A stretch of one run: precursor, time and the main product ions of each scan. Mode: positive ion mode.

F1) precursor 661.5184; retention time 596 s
top: 380.2466
mid: 320.2256
low: 573.3543, 338.2363, 437.2296, 369.1668

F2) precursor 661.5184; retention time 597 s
top: 380.2298
mid: 643.4226
low: 573.3780, 593.3983

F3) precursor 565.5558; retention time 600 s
top: 497.3667
high: 441.2880, 283.2941, 429.2792
mid: 373.2512, 547.4368, 284.2732, 282.2580, 357.2055, 495.4853, 479.3884
low: 427.3288, 481.3814, 339.2093, 425.2738, 509.3886, 529.4584, 439.3786, 395.3816, 275.1889, 548.5361

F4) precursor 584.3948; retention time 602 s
top: 516.4022
high: 567.4830, 566.5153, 499.3782, 515.2849
mid: 565.7109, 460.4033, 448.4267, 481.4694, 482.3646, 549.4409, 498.5523
low: 392.3331, 528.3897, 548.5411, 459.4101, 447.3349, 539.3808, 391.3279, 380.2909, 431.3143, 376.2951

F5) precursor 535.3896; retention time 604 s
top: 517.3896, 467.3157, 176.9877
high: 177.9714
mid: 178.9640, 516.4244, 479.2767, 399.1717, 411.2361, 465.3008, 499.4316, 343.2365, 341.0946, 466.3941, 145.0059
low: 475.5054, 331.2705, 409.4336, 449.3115, 518.3919, 489.4838, 145.9698

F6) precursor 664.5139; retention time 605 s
top: 646.6112
high: 551.4960, 608.4945, 596.4849, 645.7766
mid: 550.4587, 647.5729, 628.7343, 607.5539, 595.5028, 552.4363, 528.4211, 606.5856, 533.5041, 438.4412, 629.6451, 618.4658, 358.3846, 620.6017, 636.7250, 594.5400
low: 245.2003

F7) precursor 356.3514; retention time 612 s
top: 356.3549, 324.2400
high: 295.2598, 338.2290, 267.1788
mid: 339.1595, 301.1286
low: 300.1841, 281.3260, 118.1348, 328.2745, 326.3578, 310.2736, 234.9833, 282.3254, 299.1074, 339.7866, 240.1273, 263.1931, 233.1613, 296.2457, 76.0727

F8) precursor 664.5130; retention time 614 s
top: 551.4464, 646.5557
high: 608.4243, 550.3663
mid: 596.4970, 645.7584, 245.1705, 533.4300, 647.5237, 628.5534, 358.2627, 607.4418, 246.2161, 532.3494, 629.5359, 552.4005, 636.5379, 359.2841, 420.3509, 606.4941
low: 540.4786, 594.4479

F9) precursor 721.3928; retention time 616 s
top: 619.4280, 653.4546
high: 703.5914
mid: 665.4664, 581.3276, 702.7816, 637.4971, 597.4133, 652.7391, 585.3149, 569.4154, 513.3174, 685.6285, 635.6021
low: 563.3806, 663.6042, 654.2042, 704.5057, 651.5344, 427.3497, 361.2603, 664.8169

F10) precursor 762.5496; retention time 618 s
top: 482.4044
high: 744.6069, 281.0966
mid: 526.4385, 195.0429, 594.3821, 492.4359, 743.6017, 478.4149, 605.4896
low: 508.3986, 726.6255, 694.4782, 167.0773, 340.2002, 649.5878, 464.4366, 745.4963

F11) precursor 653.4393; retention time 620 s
top: 551.3458, 585.3116, 635.4667
high: 597.2707, 565.3854, 569.2713, 293.0497, 483.2779, 513.1843
mid: 529.3525, 349.1880, 417.2138, 497.4198, 517.4155, 307.1434, 361.1525, 427.2541, 291.1732, 395.3042, 363.1242, 506.2957, 595.5534

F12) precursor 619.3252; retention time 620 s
top: 343.1880
high: 563.3083, 601.4901, 551.4189
mid: 493.3872, 495.3125, 409.3361, 329.1654, 600.6283
low: 277.1290, 483.3709, 549.4105, 583.5724, 261.0309, 287.0702, 427.2665, 289.0797, 397.2417, 533.3599, 479.3415, 507.1620, 535.3320

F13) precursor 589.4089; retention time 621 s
top: 177.0061
mid: 144.9745, 571.4689, 251.0195
low: 515.4493, 570.5062, 409.4088

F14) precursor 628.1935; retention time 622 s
top: 610.5606
high: 371.0799, 609.5430
mid: 445.2231, 593.2582, 223.0753, 592.5921, 611.4539, 583.4167, 355.1453, 389.1963, 560.4608, 600.5211
low: 467.5173, 591.8697, 572.4760, 571.4345, 383.3563, 277.2579, 584.5976, 295.3633, 207.1406

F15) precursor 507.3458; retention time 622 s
top: 439.2822
high: 489.3696
mid: 371.2080, 315.0980, 383.2268
low: 437.3214, 471.4734, 451.2851, 249.1459

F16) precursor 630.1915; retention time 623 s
top: 612.5289
high: 611.7428
mid: 373.2070, 447.1908, 595.3716, 371.0709, 594.5119, 357.1389, 613.5971, 585.4576, 562.4688, 223.1041
low: 593.5212, 546.5215, 586.5710, 446.2040, 548.5312, 583.6104, 372.1841, 571.4006, 576.5247, 225.1189

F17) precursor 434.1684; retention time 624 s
top: 385.1357
high: 417.2502, 237.0608
mid: 416.5058
low: 384.0875

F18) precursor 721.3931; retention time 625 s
top: 619.3624, 653.4151
high: 703.5358
mid: 665.3990, 581.2695, 597.3088, 652.8060, 513.2952, 637.3301, 569.2946, 585.4768, 702.5948
low: 635.4857, 361.2275, 685.5109, 620.0079, 704.5927, 654.0476, 563.3779, 663.5724, 651.4436, 343.2350

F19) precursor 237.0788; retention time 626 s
top: 219.2357
high: 135.0867, 181.0684, 195.1170
mid: 149.0241, 201.0216, 191.1577, 161.0817, 204.9391, 177.2076, 167.0526
low: 179.0488

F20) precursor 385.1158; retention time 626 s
top: 163.0603
high: 281.0506
mid: 181.0708, 299.0612, 149.0447
low: 237.0788, 297.0457, 147.0655

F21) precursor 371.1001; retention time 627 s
top: 266.9986, 355.0694, 285.0090
high: 315.1584
mid: 281.0504, 249.1115
low: 149.0443, 353.1767, 268.9763, 193.0488, 247.0952, 299.0632, 339.0393, 259.0959, 135.1167

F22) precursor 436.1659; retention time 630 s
top: 387.1451, 418.4196
high: 419.2512
mid: 417.4557, 239.0359, 237.1413, 238.1528, 171.0919
low: 386.1104, 390.4275, 219.2195, 426.9610

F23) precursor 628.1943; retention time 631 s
top: 371.1628, 610.5853
high: 445.1854, 593.2996, 223.0655
mid: 609.6088, 355.1523, 592.6122, 596.2607, 583.6644, 611.4926, 383.2669, 207.0875, 444.4278, 497.4201, 297.0658, 277.2161
low: 467.5537, 619.6629, 582.5358, 584.5079, 468.7941

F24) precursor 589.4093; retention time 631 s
top: 176.9751
high: 571.4671
mid: 144.9563, 570.5216, 251.0415
low: 531.3736, 515.4116, 553.4575, 533.4918, 572.5256

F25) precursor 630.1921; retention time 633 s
top: 612.5596
high: 611.6493
mid: 371.1118, 594.5817, 595.4640, 613.5295, 505.7734, 562.5790, 223.0783, 373.2134, 574.4278, 372.1983, 602.5193, 445.1907
low: 593.6489, 357.1991, 572.4757, 546.6910, 446.7998, 355.9436, 584.5168, 520.4243

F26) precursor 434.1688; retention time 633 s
top: 385.0405
high: 416.3428, 417.1692, 236.9949
mid: 415.3435
low: 305.1820, 398.2663, 399.3480

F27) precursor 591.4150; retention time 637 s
top: 177.0544
high: 178.0577, 591.4147
mid: 179.0597, 145.0282
low: 146.0316

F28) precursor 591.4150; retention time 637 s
top: 177.0647
high: 178.0030
mid: 145.0065, 251.0662, 252.0516, 145.9981, 516.4490
low: 179.0064, 572.4734, 573.4753, 396.3699

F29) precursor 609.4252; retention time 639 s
top: 591.4996
mid: 590.6306, 541.3824, 551.4244, 573.5212, 592.5743, 553.4163
low: 581.5543, 496.4100, 567.6053, 485.3458, 565.5564, 483.1849, 296.2802, 563.3433, 549.5080, 525.3856, 489.2958, 294.2338, 523.5518, 473.2665, 539.3522

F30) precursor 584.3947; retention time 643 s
top: 499.3766, 566.5340
high: 567.4014, 516.4001
mid: 565.5768, 380.3152, 411.3717, 479.3265, 515.5216, 498.5293, 379.2377, 433.3352, 548.5836, 528.4919, 444.4364, 460.3722, 549.5677
low: 393.3178, 482.5235, 461.4072, 362.2735, 514.4675

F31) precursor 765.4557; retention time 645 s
top: 589.4872, 176.9827, 747.7335
high: 311.0849
mid: 746.6932, 353.0899, 729.7178, 691.6445, 641.4756, 571.5875, 705.7143, 590.4625, 697.5917, 707.6045, 631.5893
low: 349.1813, 709.6339, 748.6803, 437.4510, 427.2672, 409.2874, 728.8403

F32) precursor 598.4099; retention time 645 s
top: 580.4910, 581.4200
high: 513.3495, 530.3984, 579.5732
mid: 563.4592, 562.4545, 529.4514, 570.5423, 514.3381, 552.3781, 512.5521
low: 553.3974, 495.4013, 474.3307, 542.4255, 535.3864, 496.4355, 350.2303, 445.3168, 394.1736, 479.3760

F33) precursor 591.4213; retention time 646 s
top: 177.0542
high: 178.0576
mid: 591.4143, 179.0596, 145.0281
low: 146.0315

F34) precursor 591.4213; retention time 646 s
top: 177.0164
high: 178.0264
mid: 573.4976, 145.0086, 251.0606, 252.1005, 179.0374, 572.6322, 146.0581
low: 516.4691, 411.4005, 574.5455, 396.3463

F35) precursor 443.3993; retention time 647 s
top: 425.4240
mid: 424.4933, 351.3745, 350.3936
low: 423.4680, 333.3746, 349.4003

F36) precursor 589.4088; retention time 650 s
top: 177.0317
mid: 144.9887, 571.5142, 251.0765, 570.5919
low: 515.5063

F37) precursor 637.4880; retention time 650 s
top: 538.4455
mid: 520.4434, 619.4419, 217.0874, 537.7305, 421.3418, 330.2474
low: 609.5070, 569.3973, 213.0752, 581.3393, 539.2443, 439.3942

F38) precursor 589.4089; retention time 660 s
top: 177.0014
high: 571.4568
mid: 144.9619, 570.5068, 251.0310
low: 533.3604, 545.4195, 553.5322, 515.4618, 475.3182, 395.3684

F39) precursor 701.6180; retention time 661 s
top: 683.6821, 665.6730
mid: 683.0681, 684.4083

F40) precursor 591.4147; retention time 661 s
top: 177.0542
high: 178.0576
mid: 591.4172, 179.0599, 145.0281
low: 151.0383, 109.1007, 95.0851, 334.2408, 146.0313

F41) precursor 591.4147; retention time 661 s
top: 533.3787
high: 573.4660, 177.0162
mid: 572.5172, 178.0065, 574.4485, 535.3759
low: 144.9648, 411.3911, 555.5255, 534.0845, 523.4044, 251.0586, 546.4472, 381.3758, 531.8167, 363.2148

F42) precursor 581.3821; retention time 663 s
top: 389.1949, 291.1586, 373.2005, 581.3859
high: 359.1854, 355.1907, 305.1379, 513.3210, 371.1847, 275.1275, 439.2478, 457.2582, 343.1898, 289.1432, 377.1947, 495.3095, 231.1737, 301.1431, 141.0908, 309.1327, 341.1745, 441.2630

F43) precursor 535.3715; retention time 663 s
top: 343.1896, 411.2522
high: 382.3785, 277.1432, 535.3709, 467.3113, 342.1776, 210.1963
mid: 326.3414, 340.3567, 341.2085, 154.1588, 393.2411, 221.0805, 285.1482, 275.1278, 399.2473, 517.3593, 384.3830, 278.1460, 410.2378, 465.3393

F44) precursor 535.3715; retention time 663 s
top: 467.3294
mid: 466.3983, 517.3802, 411.2569, 465.4221, 399.2886, 382.4033, 343.1953, 341.2144, 516.3901
low: 410.2879, 479.3070, 210.1311, 409.2770, 475.4517, 449.3519

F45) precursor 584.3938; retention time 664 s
top: 500.3283, 568.3901, 567.4951
high: 499.2938, 412.2767, 566.6627, 517.3615, 462.3438
mid: 394.2694, 480.3816, 411.2254, 461.4058, 550.4559, 373.1452, 549.4927, 393.2587, 436.3861, 529.3078, 501.4043, 444.3394, 317.2267, 441.2886

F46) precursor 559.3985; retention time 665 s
top: 146.9796
high: 541.4239
mid: 220.9975, 540.5258, 491.3608, 395.3600
low: 503.4498, 523.5098, 542.3427, 119.0108, 413.3413

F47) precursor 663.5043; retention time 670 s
top: 565.4728
high: 564.5080
mid: 646.5870, 547.4979, 546.4716, 448.4146, 608.4197, 645.5677
low: 217.0783, 447.4048, 330.2163, 636.5833, 551.4877, 218.1122, 331.3063

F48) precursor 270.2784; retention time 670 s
top: 252.2105
high: 242.2299, 105.1397
mid: 194.2382, 210.2582, 243.2930, 214.1364, 238.2139, 253.2411, 181.0560, 148.1811, 173.1681, 172.1930, 116.0972, 182.1265, 241.2067, 260.1839, 167.1130
low: 224.1777, 125.1011, 251.2857, 85.0938

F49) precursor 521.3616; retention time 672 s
top: 453.3079
mid: 503.4200, 385.2254, 397.2609, 329.1885
low: 451.4455, 465.3609, 341.2526

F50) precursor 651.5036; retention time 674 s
top: 552.4329
high: 538.4290
mid: 633.5345, 231.1338, 534.4697, 344.2774, 421.3625, 520.4232
low: 623.5333, 583.3578, 227.1377, 524.5083, 439.4482, 632.7457

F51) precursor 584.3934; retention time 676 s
top: 499.2657
high: 567.4432, 566.5395
mid: 411.3358, 516.3963, 479.3586, 565.5369, 461.3647, 433.4389, 393.3372, 549.4763, 515.4283, 481.4557
low: 435.4557, 548.5235, 379.2484, 500.1851, 482.4377, 380.3421, 523.4674, 135.0776, 243.2438

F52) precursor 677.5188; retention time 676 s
top: 564.4528
mid: 659.5948, 546.4865, 245.1470, 433.3483, 358.2855
low: 658.7261, 649.6527, 619.5237, 609.4656, 641.5819, 536.5214, 424.3842, 451.4369, 227.0961

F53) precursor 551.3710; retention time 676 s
top: 293.1380, 551.3678, 483.3098
high: 415.2471, 359.1843, 533.3601, 427.2467
mid: 357.2051, 465.3001, 397.2368, 277.1429, 343.1897, 409.2361, 275.1273, 347.1842, 395.2563, 339.1949, 341.1748, 135.1166, 495.3103, 447.2883, 329.1731

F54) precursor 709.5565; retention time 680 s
top: 691.5693
high: 651.5718, 690.6032
mid: 641.4530, 565.3401, 673.5996, 650.9514, 692.6287, 663.4968, 653.5231, 664.6235
low: 589.4823, 677.6299, 633.5911, 681.4531, 585.3435, 583.4128, 665.6100, 621.5198, 649.5797, 672.5823, 607.5549

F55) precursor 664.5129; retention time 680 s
top: 646.6241
high: 565.5642, 608.4940
mid: 564.4832, 645.6463, 551.4835, 628.4931, 409.3032, 647.5578, 353.3714, 596.5394, 547.5538, 410.4118, 607.5541, 606.6321, 448.4478, 546.5797, 552.3936, 217.1887, 385.4280, 636.7725
low: 550.6493

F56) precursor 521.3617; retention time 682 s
top: 453.3666
mid: 503.4638, 385.2519, 504.9680, 329.1869, 397.2617
low: 341.2430, 263.1130, 465.4304, 461.4092, 283.0479, 451.3795, 319.1619, 331.2391, 281.0938, 485.4788

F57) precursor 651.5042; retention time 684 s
top: 538.4266
high: 552.4501
mid: 231.1094, 520.4860, 633.4777, 421.3701, 344.2397, 534.4464, 623.5153
low: 583.3636, 439.4111, 539.1020, 213.1243

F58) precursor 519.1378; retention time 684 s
top: 281.0504
high: 299.0610, 149.0446, 147.0653
mid: 463.1429, 326.9649, 415.0360, 344.9765, 341.0188, 221.0836, 407.0795, 223.0637, 359.0264
low: 401.1296, 387.1098, 462.1481, 225.0437, 95.0850, 207.0324, 345.0624, 109.1010, 351.0198

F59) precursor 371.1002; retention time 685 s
top: 266.9986, 355.0692, 285.0089, 325.3286
mid: 281.0503, 326.3322, 149.0443, 324.3261
low: 315.1606, 339.0368, 268.9797, 299.0616, 353.1664

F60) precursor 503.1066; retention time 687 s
top: 281.0505, 149.0446
high: 147.0654, 415.0359, 299.0612, 326.9654, 221.0841
mid: 341.0174, 344.9758, 359.0278
low: 239.0944, 167.0551

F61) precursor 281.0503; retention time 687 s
top: 263.2710
high: 245.1785
mid: 264.2468, 225.1237, 246.2214, 262.2852, 198.1158, 171.1956
low: 235.1750, 267.0646, 253.2293, 135.0455, 109.1341, 161.1650, 151.1678, 111.1483, 181.1771, 207.1703, 217.2068, 179.1963, 195.0818

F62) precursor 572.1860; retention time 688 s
top: 523.0768
high: 554.5250
mid: 553.5974, 373.1703, 375.0738, 374.1307
low: 555.4481, 536.8243, 521.4365, 507.1957, 372.1832, 503.9020

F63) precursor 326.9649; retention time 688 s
top: 309.2161, 271.2364
high: 308.1950, 291.2227, 285.2346, 295.1516, 269.0454
mid: 257.2924, 213.1578, 201.2483, 253.2789, 267.3206, 227.2484, 315.0893, 281.1905, 231.1777, 243.1717, 187.1473, 273.2768, 177.1903, 239.2202, 251.1277

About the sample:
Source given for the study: soil microbial community
MS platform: LTQ Orbitrap Velos Pro
Method: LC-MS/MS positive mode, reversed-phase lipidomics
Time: 180 min after wet-up
Material: arid grassland soil
Treatment: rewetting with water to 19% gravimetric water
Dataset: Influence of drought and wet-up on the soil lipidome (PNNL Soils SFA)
